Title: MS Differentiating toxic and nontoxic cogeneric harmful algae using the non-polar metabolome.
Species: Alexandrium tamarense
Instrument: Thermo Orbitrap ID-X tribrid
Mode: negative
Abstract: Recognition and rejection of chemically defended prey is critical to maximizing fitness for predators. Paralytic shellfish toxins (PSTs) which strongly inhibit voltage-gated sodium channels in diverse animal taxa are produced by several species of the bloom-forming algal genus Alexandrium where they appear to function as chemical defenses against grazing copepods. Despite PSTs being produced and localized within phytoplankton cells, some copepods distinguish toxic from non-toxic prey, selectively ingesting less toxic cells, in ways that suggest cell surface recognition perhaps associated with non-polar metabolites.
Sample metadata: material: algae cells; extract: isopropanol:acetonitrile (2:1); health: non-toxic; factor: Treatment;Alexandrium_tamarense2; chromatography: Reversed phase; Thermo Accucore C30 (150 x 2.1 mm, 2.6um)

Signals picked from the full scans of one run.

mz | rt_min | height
794.514 | 3.41 | 1.3e5
861.585 | 3.42 | 4.9e5
533.389 | 3.42 | 1.8e5
1283.701 | 3.43 | 5.9e5
878.600 | 3.43 | 4.0e5
683.420 | 3.43 | 2.6e5
634.424 | 3.43 | 1.8e5
525.454 | 3.43 | 1.7e5
231.932 | 3.43 | 1.7e5
607.413 | 3.43 | 1.6e5
912.042 | 3.43 | 1.4e5
903.887 | 3.43 | 1.4e5
595.530 | 3.44 | 7.5e5
818.579 | 3.44 | 5.2e5
602.446 | 3.44 | 3.7e5
437.400 | 3.44 | 3.0e5
509.495 | 3.44 | 2.9e5
933.502 | 3.44 | 2.7e5
769.562 | 3.44 | 1.7e5
792.527 | 3.44 | 1.6e5
627.484 | 3.44 | 1.5e5
676.487 | 3.44 | 1.5e5
835.508 | 3.44 | 1.3e5
609.546 | 3.45 | 4.7e5
635.562 | 3.45 | 4.5e5
743.487 | 3.45 | 4.3e5
680.430 | 3.45 | 4.1e5
664.516 | 3.45 | 3.6e5
622.549 | 3.45 | 2.2e5
649.577 | 3.45 | 2.1e5
583.413 | 3.45 | 1.6e5
197.808 | 3.45 | 1.5e5
726.503 | 3.45 | 1.4e5
677.500 | 3.45 | 1.2e5
493.427 | 3.46 | 6.9e5
869.542 | 3.46 | 4.3e5
697.449 | 3.46 | 3.7e5
628.461 | 3.46 | 3.4e5
813.516 | 3.46 | 3.0e5
868.594 | 3.46 | 1.9e5
1380.936 | 3.46 | 1.6e5
577.483 | 3.46 | 1.5e5
1632.005 | 3.47 | 4.4e5
640.461 | 3.47 | 3.9e5
686.500 | 3.47 | 2.6e5
1618.054 | 3.47 | 1.9e5
1001.550 | 3.47 | 1.6e5
1614.027 | 3.47 | 1.4e5
733.635 | 3.47 | 1.2e5
173.436 | 3.48 | 2.0e5
1600.046 | 3.48 | 1.3e5
785.492 | 3.48 | 1.2e5
677.442 | 3.49 | 4.3e5
673.468 | 3.49 | 2.8e5
870.561 | 3.49 | 2.0e5
650.500 | 3.49 | 1.9e5
682.526 | 3.49 | 1.9e5
868.547 | 3.49 | 1.8e5
771.546 | 3.49 | 1.6e5
759.491 | 3.49 | 1.4e5
671.502 | 3.49 | 1.3e5
833.471 | 3.50 | 7.7e5
769.484 | 3.50 | 6.8e5
1145.683 | 3.50 | 5.5e5
730.475 | 3.50 | 3.4e5
721.449 | 3.50 | 2.8e5
813.481 | 3.50 | 2.3e5
1553.956 | 3.50 | 1.8e5
1537.049 | 3.50 | 1.3e5
805.503 | 3.50 | 1.9e5
1632.072 | 3.50 | 1.6e5
1064.536 | 3.51 | 3.5e5
173.435 | 3.51 | 2.2e5
1595.092 | 3.51 | 1.9e5
225.008 | 3.51 | 1.4e5
705.471 | 3.52 | 6.5e5
1366.976 | 3.52 | 5.5e5
849.585 | 3.52 | 3.6e5
877.580 | 3.52 | 2.4e5
1386.981 | 3.52 | 2.3e5
745.517 | 3.52 | 1.8e5
1513.997 | 3.52 | 1.4e5
891.530 | 3.52 | 1.3e5
1551.066 | 3.52 | 1.2e5
1557.990 | 3.53 | 1.5e5
620.489 | 3.54 | 2.2e5
809.509 | 3.54 | 1.7e5
341.004 | 3.54 | 1.5e5
656.466 | 3.54 | 1.2e5
794.543 | 3.55 | 2.5e5
1625.102 | 3.55 | 2.5e5
839.532 | 3.55 | 1.4e5
1495.059 | 3.55 | 1.3e5
734.483 | 3.56 | 2.2e5
869.542 | 3.57 | 4.3e5
842.561 | 3.58 | 2.1e5
1764.235 | 3.58 | 1.9e5
1634.191 | 3.59 | 4.2e5
951.234 | 3.59 | 2.7e5
972.603 | 3.59 | 1.9e5
1504.150 | 3.59 | 1.9e5
894.588 | 3.59 | 1.2e5
654.477 | 3.61 | 1.8e5
766.524 | 3.61 | 1.4e5
653.442 | 3.62 | 2.0e5
702.503 | 3.62 | 4.9e5
697.449 | 3.62 | 3.2e5
837.498 | 3.62 | 2.6e5
829.547 | 3.62 | 1.4e5
789.529 | 3.62 | 1.3e5
841.511 | 3.63 | 3.9e5
669.495 | 3.63 | 3.5e5
794.498 | 3.63 | 2.0e5
727.515 | 3.64 | 6.8e5
659.445 | 3.64 | 5.0e5
634.432 | 3.64 | 4.6e5
635.426 | 3.64 | 4.0e5
804.584 | 3.64 | 3.4e5
660.461 | 3.64 | 2.5e5
691.479 | 3.64 | 2.3e5
905.544 | 3.64 | 2.2e5
535.474 | 3.65 | 1.8e5
792.540 | 3.65 | 1.2e5
1618.143 | 3.65 | 1.2e5
679.458 | 3.66 | 7.5e5
492.342 | 3.66 | 6.6e5
722.469 | 3.66 | 4.9e5
591.535 | 3.66 | 3.9e5
696.542 | 3.66 | 3.4e5
864.546 | 3.66 | 3.0e5
523.511 | 3.66 | 3.0e5
623.562 | 3.66 | 2.8e5
593.515 | 3.66 | 2.7e5
665.572 | 3.66 | 2.5e5
986.503 | 3.66 | 2.4e5
551.469 | 3.66 | 2.3e5
662.500 | 3.66 | 2.1e5
751.646 | 3.66 | 1.6e5
999.498 | 3.66 | 1.6e5
553.483 | 3.66 | 1.4e5
618.474 | 3.66 | 1.2e5
595.530 | 3.67 | 7.3e5
997.519 | 3.67 | 6.1e5
577.520 | 3.67 | 5.8e5
867.530 | 3.67 | 5.6e5
917.546 | 3.67 | 4.6e5
607.530 | 3.67 | 4.1e5
712.516 | 3.67 | 3.8e5
1017.577 | 3.67 | 3.7e5
719.510 | 3.67 | 3.2e5
566.523 | 3.67 | 3.2e5
299.099 | 3.67 | 3.0e5
933.567 | 3.67 | 3.0e5
849.585 | 3.67 | 2.9e5
735.615 | 3.67 | 2.8e5
643.494 | 3.67 | 2.6e5
721.599 | 3.67 | 1.7e5
653.500 | 3.67 | 1.6e5
1259.702 | 3.67 | 1.5e5
373.010 | 3.67 | 1.5e5
623.525 | 3.67 | 1.5e5
675.593 | 3.67 | 1.5e5
791.641 | 3.67 | 1.4e5
609.509 | 3.67 | 1.4e5
695.510 | 3.67 | 1.4e5
383.353 | 3.67 | 1.3e5
725.500 | 3.67 | 1.2e5
747.651 | 3.67 | 1.2e5
579.535 | 3.68 | 6.5e5
647.453 | 3.68 | 4.3e5
425.400 | 3.68 | 3.5e5
707.619 | 3.68 | 3.1e5
663.593 | 3.68 | 3.1e5
605.551 | 3.68 | 2.5e5
637.541 | 3.68 | 2.4e5
919.558 | 3.68 | 2.2e5
661.577 | 3.68 | 2.0e5
749.630 | 3.68 | 2.0e5
581.551 | 3.68 | 1.9e5
1068.487 | 3.68 | 1.8e5
735.651 | 3.68 | 1.7e5
733.635 | 3.68 | 1.7e5
693.567 | 3.68 | 1.6e5
910.536 | 3.68 | 1.6e5
549.490 | 3.68 | 1.6e5
622.524 | 3.68 | 1.6e5
647.562 | 3.68 | 1.5e5
721.635 | 3.68 | 1.5e5
777.625 | 3.68 | 1.4e5
653.572 | 3.68 | 1.3e5
619.530 | 3.68 | 1.3e5
1249.800 | 3.68 | 1.3e5
691.458 | 3.68 | 1.2e5
735.465 | 3.68 | 1.2e5
651.557 | 3.69 | 2.8e5
677.572 | 3.69 | 2.4e5
861.546 | 3.69 | 2.2e5
897.589 | 3.69 | 2.1e5
984.679 | 3.69 | 1.9e5
786.529 | 3.69 | 1.8e5
